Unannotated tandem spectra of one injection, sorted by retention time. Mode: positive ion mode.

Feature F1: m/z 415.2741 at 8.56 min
107.082:31 119.083:63 133.098:33 145.098:27 159.112:40 199.140:31 213.157:28 227.172:27 255.204:37 357.271:42 397.301:90 398.308:29 413.259:43 415.271:100

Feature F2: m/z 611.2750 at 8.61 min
148.113:6 168.097:7 169.059:8 180.096:6 227.059:15 293.188:7 303.174:7 343.146:6 431.239:9 484.258:7 552.259:10 594.252:7 608.364:6 611.277:100

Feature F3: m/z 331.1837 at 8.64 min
149.056:25 157.063:15 173.057:31 175.068:16 191.102:31 197.092:23 203.100:18 215.101:100 216.107:18 225.122:48 229.116:20 243.132:32 267.169:52 285.177:64

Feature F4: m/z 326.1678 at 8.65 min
98.059:31 98.085:11 103.051:25 105.073:10 124.076:15 131.045:100 132.051:23 137.058:14 150.089:66 161.056:36 161.130:12 164.104:19 165.111:39 326.170:30

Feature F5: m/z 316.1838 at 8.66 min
105.069:4 112.073:14 135.041:100 136.042:11 154.123:4 157.063:3 159.076:4 168.135:7 187.071:7 189.087:3 194.150:9 213.086:5 256.062:4 316.182:9

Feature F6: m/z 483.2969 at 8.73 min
109.098:10 123.117:7 145.094:9 147.112:7 149.091:28 157.095:6 173.127:8 185.122:7 191.099:7 206.117:8 215.172:8 333.233:26 355.168:6 483.296:100

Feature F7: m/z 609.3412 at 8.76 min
109.097:7 133.079:12 151.079:7 169.056:8 180.093:9 189.085:8 261.205:7 277.134:7 287.153:10 287.187:7 484.259:100 485.258:28 486.266:8 609.342:30

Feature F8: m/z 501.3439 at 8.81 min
104.106:19 121.096:17 133.095:16 145.095:14 147.114:12 199.133:13 219.124:14 267.176:14 389.160:14 417.199:12 449.298:14 498.338:12 499.325:35 501.345:100

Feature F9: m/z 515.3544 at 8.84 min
107.045:17 149.090:17 165.120:18 191.174:19 199.056:19 213.081:14 225.181:15 239.159:21 333.203:16 341.237:16 495.329:15 512.348:15 513.334:30 515.361:100

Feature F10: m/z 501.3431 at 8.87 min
151.110:13 160.119:14 189.158:19 194.115:13 197.131:18 199.109:12 255.172:17 256.151:13 277.082:13 279.154:14 337.259:16 360.096:12 499.330:41 501.346:100

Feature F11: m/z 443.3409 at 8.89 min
107.082:9 109.101:10 137.091:8 145.100:9 147.061:8 147.111:11 149.100:9 159.115:10 161.131:14 165.087:100 166.091:15 168.099:12 191.176:8 367.332:8

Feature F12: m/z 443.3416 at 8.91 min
107.082:15 133.098:18 145.093:16 147.113:27 151.078:18 159.114:13 165.088:100 166.089:33 168.094:23 173.131:14 175.142:15 177.093:17 203.173:13 240.183:14

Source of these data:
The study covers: Homo sapiens, Rattus norvegicus
Acquired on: maXis
Preparation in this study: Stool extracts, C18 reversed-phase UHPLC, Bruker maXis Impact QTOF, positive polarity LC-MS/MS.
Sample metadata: material: stool; method: C18 RP-UHPLC, positive mode, Bruker maXis Impact
Data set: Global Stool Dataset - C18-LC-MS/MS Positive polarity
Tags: Stool
